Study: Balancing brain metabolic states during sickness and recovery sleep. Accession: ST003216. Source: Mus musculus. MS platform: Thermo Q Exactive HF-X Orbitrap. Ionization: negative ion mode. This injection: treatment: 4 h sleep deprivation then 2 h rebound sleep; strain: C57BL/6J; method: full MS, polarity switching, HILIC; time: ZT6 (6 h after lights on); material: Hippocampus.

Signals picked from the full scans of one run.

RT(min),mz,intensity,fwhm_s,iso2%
7.21,209.0302,1.5e6,10,-
7.21,92.9279,1.5e6,25,-
7.21,312.9082,9.2e5,30,46
7.21,286.9118,7.8e5,26,-
7.21,258.9209,7.7e5,27,-
7.21,232.9245,7.3e5,24,-
7.21,132.8677,7.1e5,38,-
7.21,151.0610,6.9e5,16,-
7.21,174.8987,6.6e5,25,-
7.21,185.0221,6.6e5,13,-
7.21,178.0542,6.4e5,38,-
7.21,123.0215,6.2e5,24,-
7.21,198.9542,5.0e5,34,-
7.21,209.9341,4.9e5,26,38
7.21,94.9902,4.4e5,7,-
7.21,336.8982,3.8e5,56,-
7.21,288.9088,3.8e5,13,-
7.21,132.9461,3.5e5,12,-
7.23,142.9985,2.7e6,10,-
7.23,226.0124,1.9e6,27,35
7.23,333.0955,1.3e6,8,-
7.23,99.0086,1.1e6,63,-
7.23,112.9879,8.8e5,30,-
7.23,96.9769,7.8e5,6,-
7.23,96.9619,7.6e5,9,-
7.23,172.9007,6.5e5,25,-
7.23,74.9401,3.8e5,15,-
7.23,96.9721,3.5e5,12,-
7.23,252.9415,3.5e5,27,-
7.25,70.9460,2.0e6,4,-
7.25,72.9430,1.7e6,8,-
7.25,165.0404,1.3e6,42,-
7.27,145.0141,1.8e6,6,-
7.27,152.9957,7.8e5,6,-
7.29,138.0195,3.2e6,15,-
7.29,134.8945,2.6e6,17,-
7.29,106.0410,2.3e6,5,-
7.29,132.0566,2.2e6,5,-
7.29,163.0623,1.2e6,5,-
7.29,109.0406,9.1e5,5,-
7.29,136.0515,8.8e5,6,-
7.29,134.0359,7.7e5,6,-
7.29,78.9590,7.3e5,48,-
7.29,108.0205,7.1e5,6,-
7.29,136.8915,6.7e5,10,-
7.29,189.0777,4.5e5,5,-
7.29,91.0300,4.0e5,6,-
7.29,124.0515,3.9e5,5,-
7.29,202.0731,3.6e5,8,-
7.29,187.0621,3.4e5,6,-
7.31,115.0763,4.3e6,6,-
7.31,143.1076,3.1e6,6,-
7.31,120.0697,2.3e6,5,-
7.31,111.0199,1.2e6,8,-
7.33,287.0520,2.0e6,9,-
7.35,93.0345,3.7e6,18,-
7.35,171.1390,1.7e6,29,-
7.35,166.9936,1.3e6,53,-
7.36,120.0697,3.1e6,6,-
7.38,327.0568,4.8e5,8,-
7.38,316.9807,3.5e5,9,-
7.40,211.0012,9.2e5,3,-
7.40,76.9700,8.2e5,9,-
7.40,185.0124,3.5e5,8,-
7.42,84.0090,1.3e6,29,-
7.42,145.0141,1.0e6,20,-
7.42,95.9801,9.9e5,56,-
7.42,93.0013,9.7e5,88,-
7.42,96.9773,6.4e5,24,-
7.42,156.9460,5.6e5,51,-
7.44,115.0763,4.7e6,12,-
7.44,87.0451,3.3e6,47,-
7.44,209.0302,1.4e6,10,-
7.44,123.9019,4.4e5,61,-
7.46,211.0012,3.8e6,8,-
7.46,165.0404,2.8e6,19,-
7.48,139.9844,2.7e6,9,-
7.53,85.0294,1.1e6,45,-
7.53,190.0509,4.1e5,10,-
7.55,174.9565,2.1e6,23,-
7.57,129.0920,2.5e6,26,-
7.57,197.0219,1.8e6,8,-
7.57,171.1390,1.6e6,14,-
7.57,165.0192,1.2e6,11,-
7.57,94.9901,4.5e5,5,-
7.59,167.0209,3.6e6,9,-
7.59,282.0842,1.6e6,10,-
7.59,116.9284,4.1e5,59,-
7.63,185.0124,1.2e6,9,-
7.63,156.9459,5.7e5,6,-
7.65,121.0294,4.4e6,32,-
7.65,173.0090,1.5e6,18,-
7.65,199.1702,1.1e6,792,-
7.65,95.9801,9.8e5,14,-
7.65,179.0560,7.6e5,16,-
7.65,361.0071,5.6e5,14,-
7.65,113.0243,5.1e5,16,-
7.65,379.0689,3.8e5,12,-
7.66,85.0294,1.3e6,7,-
7.66,367.1051,6.4e5,8,-
7.68,101.0607,4.1e6,36,-
7.68,181.0699,9.2e5,4,-
7.68,76.9700,8.4e5,20,-
7.70,93.0345,4.2e6,23,-
7.70,222.0982,3.8e6,10,-
7.70,111.0087,2.2e6,33,-
7.70,101.0243,2.0e6,34,-
7.70,174.0407,1.0e6,20,-
7.70,160.0978,5.7e5,10,-
7.72,115.0763,4.7e6,14,-
7.72,143.1076,3.3e6,30,-
7.72,73.0294,2.1e6,35,-
7.72,341.1716,9.9e5,8,-
7.72,351.1990,6.8e5,8,-
7.72,343.1784,5.0e5,7,-
7.72,254.0153,4.7e5,42,-
7.72,152.9957,3.4e5,10,-
7.74,171.1389,1.8e6,112,-
7.74,166.9936,1.5e6,16,-
7.74,437.0701,5.6e5,8,-
7.76,138.0195,3.6e6,27,-
7.76,219.1753,3.4e6,101,-
7.76,174.9566,2.4e6,9,-
7.76,159.0774,1.6e6,8,-
7.76,142.9984,1.1e6,21,-
7.76,115.0399,8.8e5,7,-
7.76,391.1544,8.0e5,10,23
7.76,189.0904,6.2e5,9,-
7.76,401.1815,6.0e5,11,-
7.76,393.1611,3.4e5,10,30
7.78,78.9590,5.5e5,17,-
7.80,145.0141,9.8e5,7,-
7.81,156.9460,8.1e5,11,-
7.81,135.0450,3.8e5,104,-
7.83,173.0090,1.2e6,7,-
7.85,101.0607,4.2e6,6,-
7.85,121.0294,4.1e6,6,-
7.85,93.0345,3.8e6,11,-
7.85,111.0087,2.4e6,9,-
7.85,95.9801,8.9e5,9,-
7.87,96.9696,2.8e6,18,-
7.87,76.9700,8.5e5,18,-
7.89,195.0509,3.2e6,11,-
7.89,372.9705,4.7e5,18,-
7.91,157.0366,9.5e5,10,-
7.91,95.9801,9.5e5,6,-
7.93,173.0929,4.6e5,3,-
7.95,115.0763,4.7e6,11,-
7.97,192.0230,9.3e5,112,-
7.97,78.9590,5.0e5,7,-
7.98,175.0246,1.5e6,8,-
7.98,173.0090,1.2e6,24,-
8.00,173.0930,1.5e6,9,-
8.00,381.0844,3.6e5,10,-
8.02,383.0466,1.6e6,35,4
8.02,174.0168,9.5e5,9,-
8.04,84.0090,1.4e6,41,-
8.04,166.9935,1.3e6,100,-
8.06,111.0086,2.9e6,18,-
8.06,348.0868,5.7e5,10,-
8.10,128.0352,4.7e6,10,-
8.10,121.0293,4.2e6,15,-
8.10,143.1076,3.1e6,17,-
8.10,129.0920,2.4e6,23,-
8.10,174.0167,1.7e6,5,-
8.10,617.2048,1.1e6,8,6
8.10,170.0457,5.6e5,10,-
8.10,518.1360,5.2e5,10,-
8.12,115.0763,4.7e6,12,-
8.12,101.0606,4.2e6,26,-
8.12,165.0404,3.2e6,21,-
8.12,290.0880,1.6e6,9,-
8.12,500.1256,1.2e6,10,6
8.12,156.9459,1.0e6,16,-
8.12,190.0356,8.3e5,39,-
8.12,320.0918,5.5e5,9,-
8.13,519.1863,4.6e5,12,-
8.15,401.0570,1.3e6,26,-
8.15,95.9801,8.4e5,64,-
8.17,73.0294,2.0e6,25,-
8.17,89.0243,1.5e6,30,-
8.17,148.0331,5.5e5,52,-
8.17,333.0495,3.7e5,10,-
8.19,226.9963,4.0e6,5,-
8.19,96.9695,3.2e6,9,-
8.19,143.1075,3.2e6,10,-
8.19,228.9932,1.4e6,5,-
8.19,145.0141,1.3e6,23,-
8.19,99.0086,1.2e6,36,-
8.19,172.9578,1.2e6,5,-
8.19,94.9905,5.0e5,11,-
8.19,409.0428,4.5e5,19,-
8.21,130.0224,7.5e5,17,-
8.21,78.9589,5.4e5,12,-
8.21,347.1028,3.7e5,19,-
8.23,111.0086,3.1e6,9,-
8.23,209.0301,2.8e6,59,-
8.23,85.0294,1.3e6,30,-
8.23,112.9879,1.1e6,39,-
8.23,102.0195,4.1e5,41,-
